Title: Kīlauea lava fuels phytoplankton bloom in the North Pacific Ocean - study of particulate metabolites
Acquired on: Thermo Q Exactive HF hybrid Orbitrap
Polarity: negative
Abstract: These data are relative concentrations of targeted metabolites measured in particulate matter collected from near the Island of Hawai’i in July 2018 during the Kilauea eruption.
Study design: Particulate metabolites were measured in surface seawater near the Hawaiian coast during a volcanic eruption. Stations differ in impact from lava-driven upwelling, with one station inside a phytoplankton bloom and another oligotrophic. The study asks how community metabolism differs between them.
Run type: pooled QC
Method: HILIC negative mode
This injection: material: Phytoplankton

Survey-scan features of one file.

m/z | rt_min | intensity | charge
114.9352 | 13.48 | 3.4e5 | -
60.9831 | 13.51 | 6.1e5 | -
106.0400 | 13.53 | 7.3e5 | -
107.0353 | 13.53 | 3.6e5 | -
61.0170 | 13.54 | 4.8e5 | -
115.0755 | 13.54 | 3.3e5 | -
61.1146 | 13.56 | 3.6e5 | -
60.9830 | 13.57 | 6.3e5 | -
148.9611 | 13.59 | 6.2e5 | -
114.9352 | 13.61 | 3.7e5 | -
165.0187 | 13.62 | 4.2e5 | -
132.9834 | 13.65 | 4.6e5 | -
133.0134 | 13.68 | 8.2e5 | -
134.8938 | 13.70 | 2.6e6 | -
116.9276 | 13.70 | 1.6e6 | -
106.0400 | 13.70 | 6.1e5 | -
60.9672 | 13.72 | 3.3e5 | -
61.1147 | 13.78 | 4.2e5 | -
114.9352 | 13.78 | 3.2e5 | -
93.0335 | 13.87 | 3.8e5 | -
125.8991 | 13.87 | 3.6e5 | -
80.9640 | 13.89 | 7.0e5 | -
114.9352 | 13.89 | 3.6e5 | -
60.9833 | 13.90 | 5.4e5 | -
61.1147 | 13.90 | 4.2e5 | -
60.8695 | 13.90 | 4.1e5 | -
61.0170 | 14.01 | 5.0e5 | -
125.8992 | 14.03 | 3.8e5 | -
114.9353 | 14.06 | 3.7e5 | -
115.0754 | 14.14 | 3.3e5 | -
114.9352 | 14.15 | 3.3e5 | -
114.9352 | 14.22 | 3.5e5 | -
107.0353 | 14.22 | 3.4e5 | -
106.0400 | 14.28 | 6.7e5 | -
60.8694 | 14.30 | 3.6e5 | -
74.9927 | 14.33 | 1.7e6 | -
222.9300 | 14.33 | 3.4e5 | -
206.9523 | 14.34 | 4.5e5 | -
90.9703 | 14.36 | 2.8e6 | -
60.9830 | 14.36 | 5.8e5 | -
60.8696 | 14.36 | 3.9e5 | -
114.9352 | 14.36 | 3.8e5 | -
61.1147 | 14.48 | 4.7e5 | -
171.9907 | 14.50 | 1.4e6 | -
61.9952 | 14.53 | 6.4e6 | -
337.9067 | 14.53 | 1.0e6 | -
96.7134 | 14.53 | 8.9e5 | -
60.8695 | 14.53 | 4.3e5 | -
97.0474 | 14.55 | 3.9e5 | -
97.9583 | 14.58 | 1.3e7 | -
314.8649 | 14.58 | 1.2e7 | 1
97.9631 | 14.58 | 2.7e6 | -
216.8968 | 14.58 | 1.8e6 | -
140.9765 | 14.58 | 1.2e6 | -
81.9520 | 14.58 | 9.4e5 | -
95.9832 | 14.58 | 7.6e5 | -
428.8097 | 14.58 | 4.7e5 | -
96.9589 | 14.59 | 1.6e9 | 1
194.9271 | 14.59 | 2.8e8 | 1
79.9562 | 14.59 | 1.2e7 | -
330.8424 | 14.59 | 9.1e6 | -
195.9266 | 14.59 | 5.0e6 | -
332.8380 | 14.59 | 1.2e6 | -
95.9511 | 14.59 | 5.5e5 | -
227.7588 | 14.59 | 5.4e5 | -
548.7468 | 14.59 | 4.9e5 | -
318.8575 | 14.59 | 3.2e5 | -
176.9164 | 14.61 | 4.1e6 | -
292.8954 | 14.61 | 1.0e6 | -
100.9590 | 14.61 | 6.9e5 | -
60.9830 | 14.61 | 6.5e5 | -
216.9092 | 14.62 | 1.8e6 | -
198.9187 | 14.62 | 5.5e5 | -
198.9271 | 14.62 | 3.8e5 | -
97.0298 | 14.64 | 5.5e5 | -
412.8321 | 14.64 | 4.4e5 | -
178.9123 | 14.64 | 4.4e5 | -
96.7137 | 14.65 | 1.5e6 | -
97.2052 | 14.65 | 1.4e6 | -
60.8695 | 14.65 | 4.0e5 | -
96.9081 | 14.69 | 4.5e5 | -
114.9352 | 14.72 | 4.7e5 | -
174.9368 | 14.73 | 1.6e6 | -
76.9689 | 14.73 | 3.5e5 | -
137.9399 | 14.75 | 3.6e5 | -
96.7137 | 14.80 | 9.6e5 | -
97.0092 | 14.81 | 6.8e5 | -
180.9121 | 14.81 | 3.9e5 | -
60.0080 | 14.83 | 1.4e6 | -
125.8992 | 14.84 | 4.0e5 | -
218.8939 | 14.84 | 3.8e5 | -
217.8974 | 14.84 | 3.2e5 | -
236.8837 | 14.86 | 1.2e6 | -
254.8946 | 14.86 | 5.8e5 | -
249.9769 | 14.86 | 4.0e5 | -
93.0334 | 14.86 | 3.7e5 | -
60.9919 | 14.88 | 4.1e8 | 1
232.8745 | 14.88 | 1.5e6 | -
157.1227 | 14.88 | 3.2e5 | -
152.9168 | 14.94 | 1.8e6 | -
118.9410 | 14.94 | 5.5e5 | -
106.0398 | 14.96 | 5.4e5 | -
60.9831 | 14.97 | 6.6e5 | -
115.0754 | 14.97 | 3.9e5 | -
96.7136 | 14.97 | 3.6e5 | -
136.9392 | 14.99 | 2.0e6 | -
61.0170 | 14.99 | 3.7e5 | -
62.9961 | 15.00 | 4.4e6 | -
215.0741 | 15.02 | 3.3e5 | -
60.8694 | 15.02 | 3.2e5 | -
346.8724 | 15.04 | 3.8e5 | -
106.0400 | 15.08 | 1.1e6 | -
339.9048 | 15.08 | 5.1e5 | -
61.0008 | 15.12 | 6.9e5 | -
61.0169 | 15.26 | 4.2e5 | -
88.9869 | 15.28 | 3.8e5 | -
60.9831 | 15.31 | 6.0e5 | -
61.1147 | 15.36 | 4.5e5 | -
60.8694 | 15.36 | 4.0e5 | -
106.0400 | 15.37 | 3.5e5 | -
114.9353 | 15.39 | 3.4e5 | -
196.8850 | 15.44 | 4.6e5 | -
94.9795 | 15.52 | 1.4e6 | -
106.0400 | 15.55 | 7.4e5 | -
74.9927 | 15.61 | 1.5e6 | -
61.1146 | 15.63 | 4.2e5 | -
60.8695 | 15.66 | 4.4e5 | -
106.0400 | 15.73 | 1.4e6 | -
83.0239 | 15.73 | 4.9e5 | -
107.0352 | 15.73 | 4.5e5 | -
109.0397 | 15.73 | 3.5e5 | -
194.9055 | 15.79 | 1.2e6 | -
106.0400 | 15.81 | 6.9e5 | -
61.1146 | 15.81 | 3.6e5 | -
237.8713 | 15.84 | 8.1e5 | -
240.8710 | 15.88 | 1.1e6 | -
236.8707 | 15.88 | 4.6e5 | -
239.8715 | 15.88 | 4.6e5 | -
238.8702 | 15.89 | 8.8e5 | -
234.8723 | 15.91 | 6.8e5 | -
162.8928 | 15.91 | 3.5e5 | -
61.0170 | 15.92 | 4.2e5 | -
106.0400 | 15.94 | 4.5e5 | -
242.8733 | 15.97 | 4.9e5 | -
60.9839 | 15.97 | 4.3e5 | -
61.1147 | 16.02 | 3.7e5 | -
156.0118 | 16.07 | 3.6e6 | -
80.9640 | 16.07 | 6.0e5 | -
60.9672 | 16.07 | 3.5e5 | -
60.9831 | 16.08 | 5.9e5 | -
61.1147 | 16.15 | 4.3e5 | -
60.8694 | 16.15 | 3.9e5 | -
99.9247 | 16.20 | 4.0e5 | -
60.8695 | 16.25 | 3.4e5 | -
61.0170 | 16.28 | 5.2e5 | -
106.0400 | 16.31 | 9.7e5 | -
107.0352 | 16.31 | 5.1e5 | -
83.0240 | 16.31 | 3.5e5 | -
109.0397 | 16.31 | 3.4e5 | -
60.9829 | 16.32 | 5.5e5 | -
61.0023 | 16.32 | 3.3e5 | -
117.9277 | 16.36 | 5.4e5 | 1
114.9352 | 16.36 | 3.2e5 | -
61.0006 | 16.37 | 6.7e5 | -
61.0170 | 16.37 | 4.4e5 | -
115.0754 | 16.40 | 3.7e5 | -
106.0400 | 16.45 | 6.4e5 | -
60.8694 | 16.45 | 4.0e5 | -
60.9831 | 16.48 | 5.9e5 | -
60.8695 | 16.53 | 4.1e5 | -
115.0754 | 16.55 | 3.4e5 | -
116.9275 | 16.63 | 4.2e6 | -
132.9834 | 16.63 | 4.0e5 | -
60.9831 | 16.68 | 5.8e5 | -
74.9926 | 16.69 | 1.7e6 | -
106.0400 | 16.77 | 6.7e5 | -
114.9353 | 16.80 | 3.6e5 | -
61.1146 | 16.90 | 3.6e5 | -
60.9831 | 16.93 | 6.9e5 | -
106.0400 | 16.95 | 6.6e5 | -
205.1596 | 16.98 | 3.6e5 | -
137.9397 | 17.01 | 4.0e5 | -
61.1147 | 17.07 | 4.1e5 | -
114.9351 | 17.07 | 4.0e5 | -
60.8695 | 17.09 | 3.9e5 | -
214.0708 | 17.12 | 2.5e6 | -
61.0170 | 17.12 | 4.1e5 | -
117.9277 | 17.19 | 8.5e5 | -
99.9247 | 17.19 | 4.6e5 | -
116.9275 | 17.20 | 6.6e6 | -
194.9056 | 17.20 | 1.3e6 | -
60.9673 | 17.20 | 3.5e5 | -
61.0170 | 17.22 | 5.7e5 | -
114.9330 | 17.22 | 3.3e5 | -
166.0537 | 17.28 | 4.0e5 | -
94.9795 | 17.30 | 1.4e6 | -
96.9590 | 17.30 | 8.2e5 | -
60.9830 | 17.30 | 5.7e5 | -
61.1146 | 17.36 | 3.9e5 | -
60.8695 | 17.36 | 3.7e5 | -
